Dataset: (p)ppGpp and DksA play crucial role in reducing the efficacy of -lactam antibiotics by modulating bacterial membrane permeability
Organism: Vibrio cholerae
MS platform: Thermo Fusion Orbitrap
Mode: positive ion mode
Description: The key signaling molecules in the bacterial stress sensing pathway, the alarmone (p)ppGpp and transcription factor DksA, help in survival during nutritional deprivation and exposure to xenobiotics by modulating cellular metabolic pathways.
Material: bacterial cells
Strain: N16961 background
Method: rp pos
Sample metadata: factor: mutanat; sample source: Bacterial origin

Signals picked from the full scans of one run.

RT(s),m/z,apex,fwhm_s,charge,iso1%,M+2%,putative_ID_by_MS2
22,165.0910,4.4e4,30,-,-,-,
31,132.1496,2.5e5,7,-,-,-,
31,285.1911,1.1e5,7,-,-,-,
31,134.9967,8.0e4,7,-,-,-,
31,145.0346,4.3e4,7,-,-,-,
33,72.0810,7.2e5,7,-,-,-,
33,119.0191,6.5e5,5,1,15,17,
33,89.1075,6.4e5,7,-,-,-,
33,105.0035,5.5e5,5,1,15,18,
33,84.9599,5.1e5,7,-,-,-,
33,102.9705,4.2e5,7,-,-,-,
33,86.9929,3.5e5,5,-,-,-,
33,101.0085,2.4e5,5,-,-,-,
33,116.9860,2.0e5,7,-,-,-,
33,148.9758,2.0e5,7,-,-,-,
33,103.1231,2.0e5,7,-,-,-,
33,132.9983,1.8e5,5,-,-,-,
33,133.0347,1.7e5,5,-,-,-,
33,86.0966,1.4e5,7,-,-,-,
33,147.0139,1.1e5,5,-,-,-,
33,130.9653,8.8e4,7,-,-,-,
33,128.0194,6.2e4,5,-,-,-,
36,239.1982,1.2e6,7,1,13,-,
36,90.9768,1.2e6,7,-,-,-,
36,158.9641,9.4e5,7,-,-,-,
36,297.2400,3.9e5,9,1,17,-,
36,467.1019,2.7e5,9,1,28,20,
36,283.2243,2.0e5,9,1,15,-,C15H32NaO3+
36,393.0831,1.5e5,7,-,-,-,
36,136.0733,1.2e5,7,-,-,-,
36,155.0679,1.2e5,7,-,-,-,
36,309.2036,1.0e5,7,-,-,-,
36,161.0937,7.8e4,7,-,-,-,
36,255.1567,7.6e4,11,-,-,-,
36,141.0886,5.6e4,7,-,-,-,
36,305.0009,5.1e4,9,-,-,-,
36,175.1092,4.3e4,12,-,-,-,
38,216.9227,1.6e6,5,-,-,-,
38,80.9480,1.2e6,5,-,-,-,
38,255.1720,4.7e4,5,-,-,-,
40,175.1189,1.3e5,5,-,-,-,
40,142.9481,1.3e5,11,-,-,-,
42,192.0244,5.5e5,5,-,-,-,
42,188.1757,1.4e5,7,-,-,-,
42,147.0765,9.4e4,5,-,-,-,
42,216.0631,8.6e4,5,-,-,-,
42,90.0551,7.6e4,5,-,-,-,
42,283.0189,5.8e4,12,-,-,-,
43,148.0605,5.9e6,7,1,5,-,C5H9NO4 [M+H]+
43,170.0425,8.0e5,7,-,-,-,
43,130.0500,6.8e5,7,-,-,-,
43,98.9843,2.7e5,9,-,-,-,
43,399.1445,2.0e5,7,-,-,-,S-adenosyl-L-methionine; C15H22N6O5S [M+H]+
43,203.0526,1.9e5,7,-,-,-,
43,102.0551,1.4e5,5,-,-,-,C4H8NO2+
43,84.0445,1.2e5,5,-,-,-,
43,449.1162,7.1e4,5,-,-,-,
43,253.0084,5.6e4,7,-,-,-,
43,118.0863,4.7e4,5,-,-,-,
45,112.0507,3.2e5,5,-,-,-,
45,173.0421,5.2e4,5,-,-,-,
47,235.0925,3.8e5,5,-,-,-,
47,175.0714,3.2e5,5,-,-,-,
47,117.1024,2.6e5,5,-,-,-,
47,217.0819,2.0e5,5,-,-,-,C8H13N2O5+
47,608.0891,1.8e5,9,1,17,-,
47,100.0758,1.1e5,5,-,-,-,
47,490.1768,1.1e5,5,-,-,-,
47,630.0710,5.6e4,11,1,18,-,
47,204.0867,4.5e4,7,-,-,-,
49,131.1180,1.5e6,7,1,7,-,
49,116.0707,1.2e6,7,-,-,-,
49,324.0593,8.8e5,7,1,10,-,
49,560.0791,6.2e5,7,1,16,3,C15H24N5O14P2+
49,344.2657,3.8e5,5,1,17,-,C16H34N5O3+
49,427.0953,2.2e5,5,-,-,-,
49,315.5880,1.3e5,5,-,-,-,
49,325.1130,9.4e4,5,-,-,-,
49,203.1026,7.9e4,7,-,-,-,
49,348.0705,7.7e4,5,-,-,-,
49,70.0653,6.6e4,7,-,-,-,
49,346.0411,6.3e4,9,-,-,-,
49,428.0369,5.8e4,7,-,-,-,
49,268.0850,5.6e4,5,-,-,-,
49,620.1002,4.6e4,5,-,-,-,
49,469.0707,4.5e4,5,-,-,-,
49,172.6365,4.3e4,7,-,-,-,
49,189.1234,4.3e4,7,-,-,-,
50,365.1057,8.8e5,9,1,14,2,
50,325.0432,3.5e5,7,-,-,-,
50,360.1501,1.1e5,7,-,-,-,
50,347.0252,8.0e4,7,-,-,-,
50,249.1082,7.3e4,7,-,-,-,C9H17N2O6+
50,381.0795,7.1e4,9,1,13,-,
50,247.1289,6.8e4,5,-,-,-,
50,582.0612,5.3e4,11,1,21,-,C15H23N5NaO14P2+
50,219.0976,5.0e4,7,-,-,-,
50,245.1133,4.3e4,5,-,-,-,
56,157.0108,2.2e5,12,1,4,-,
59,189.0734,1.6e5,14,1,6,-,
61,245.1132,4.5e4,9,-,-,-,
63,79.0214,1.5e6,11,1,3,5,
63,101.0033,3.1e5,11,1,3,5,
63,231.6134,1.9e5,7,2,22,-,
63,462.2196,1.4e5,7,1,18,-,
63,157.0352,1.1e5,7,-,-,-,C4H13O2S2+
65,247.1288,7.0e4,9,1,11,-,
65,196.1002,5.1e4,7,-,-,-,
66,118.0864,1.4e6,9,1,6,1,
66,72.0810,3.0e5,11,1,5,-,
68,244.0928,2.2e5,16,1,10,-,
68,349.0544,1.7e5,23,1,11,-,
68,136.0619,1.5e5,9,-,-,-,C5H6N5+
70,395.1423,1.8e5,7,-,-,-,
70,112.0507,7.4e4,14,-,-,-,
70,487.1785,5.4e4,11,1,23,-,
72,348.0706,1.2e6,18,1,11,2,
72,152.0569,8.0e5,9,1,6,-,
72,364.0654,4.6e5,27,1,10,-,
72,174.0387,2.0e5,9,1,6,-,
72,325.0881,1.2e5,7,-,-,-,
72,303.1062,6.6e4,7,-,-,-,C10H11N10O2+
74,113.0347,4.5e5,9,1,5,-,
74,249.1081,9.8e4,14,1,12,-,
74,396.1127,6.7e4,7,-,-,-,
74,231.0976,5.9e4,14,1,8,-,
75,245.0632,1.5e5,9,-,-,-,
75,198.0373,8.9e4,11,-,-,-,
75,370.0524,6.3e4,18,-,-,-,
77,176.0554,7.8e4,11,-,-,-,
79,308.0912,5.2e5,14,1,11,5,
81,150.0585,1.0e6,9,1,7,-,Methionine; C5H11NO2S [M+H]+
81,139.0503,2.1e5,12,1,6,-,
81,133.0319,1.3e5,9,-,-,-,C5H9O2S+
81,104.0530,5.2e4,9,-,-,-,
84,124.0394,5.0e6,9,1,6,-,
93,137.1327,5.3e5,519,-,-,-,C10H17+
93,165.0910,4.3e4,57,-,-,-,
95,245.0632,1.0e5,9,-,-,-,
95,123.0554,9.7e4,7,-,-,-,
97,215.0162,4.9e4,12,-,-,-,
98,216.1708,4.5e5,16,1,12,-,C10H22N3O2+
104,137.0459,1.6e6,11,1,6,-,
104,295.0663,4.4e5,11,1,10,-,C10H8N8NaO2+
104,159.0278,2.8e5,12,1,7,-,
104,273.0843,2.2e5,9,1,12,-,C10H9N8O2+
107,153.1275,4.2e5,307,-,-,-,
107,130.0500,9.4e4,12,1,6,-,
112,245.1132,5.3e4,16,1,12,-,
112,162.0584,4.3e4,11,-,-,-,
114,165.0910,4.4e4,21,-,-,-,
118,158.1540,4.7e4,11,-,-,-,
123,248.0319,1.3e5,9,1,7,-,Pyridoxal 5'-phosphate; C8H10NO6P [M+H]+
123,84.9599,9.3e4,184,-,-,-,
125,445.1203,8.1e5,427,-,-,-,
125,332.0755,8.4e4,18,1,11,-,
130,202.1802,3.2e5,14,1,12,-,4-Hydroxy-1-(2-hydroxyethyl)-2;2;6;6-tetramethylpiperidine; C11H23NO2 [M+H]+
130,275.0074,1.1e5,9,-,-,-,
130,141.0159,7.8e4,9,-,-,-,
130,165.0910,4.3e4,9,1,17,-,
132,101.0235,1.2e5,9,-,-,-,
132,393.0341,7.9e4,7,-,-,-,
132,206.0482,7.2e4,12,1,10,-,C7H12NO4S+
132,202.9863,4.5e4,11,-,-,-,
139,102.9704,7.8e4,96,-,-,-,
141,165.0910,4.3e4,16,-,-,-,
148,267.0589,5.6e5,12,1,11,2,
148,245.0769,5.1e5,12,1,10,1,
148,113.0347,4.3e5,12,1,6,-,
148,511.1284,1.9e5,12,1,20,5,
148,489.1465,1.2e5,11,1,22,-,
150,182.0814,1.0e6,11,1,11,1,Tyrosine; C9H11NO3 [M+H]+
150,165.0547,1.0e5,11,1,10,-,
150,329.0293,6.8e4,14,1,12,-,
150,136.0758,5.7e4,11,-,-,-,C8H10NO+
155,132.1020,1.6e6,9,1,8,1,
155,86.0966,3.6e5,9,1,5,-,C5H12N+
162,102.9704,7.6e4,80,-,-,-,
167,165.0910,4.5e4,28,-,-,-,
169,132.1020,3.8e6,9,1,0,-,
169,86.0966,5.8e5,11,1,6,-,
169,133.1053,2.3e5,9,1,3,-,
169,406.3528,4.7e4,9,1,23,-,
173,176.0376,1.1e5,11,1,5,5,C6H10NO3S+
176,121.0860,4.4e4,34,-,-,-,
180,259.0925,6.2e4,16,1,13,-,
185,307.0833,3.7e5,23,2,24,-,
185,613.1594,9.2e4,23,1,20,-,
187,165.0910,4.4e4,11,-,-,-,
192,221.1537,5.0e5,220,-,-,-,C14H21O2+
192,99.0806,6.7e4,83,-,-,-,C6H11O+
194,371.1015,1.1e6,195,-,-,-,
197,215.1390,4.3e4,9,-,-,-,
199,85.1013,6.1e4,135,-,-,-,
206,165.0910,4.5e4,19,-,-,-,
206,127.1118,4.3e4,216,-,-,-,C8H15O+
212,284.0990,3.8e5,7,1,11,-,Guanosine; C10H13N5O5 [M+H]+
212,152.0568,3.7e5,7,1,6,-,C5H6N5O+
219,239.1982,3.7e5,80,1,14,-,
224,380.1122,8.7e4,7,1,12,-,
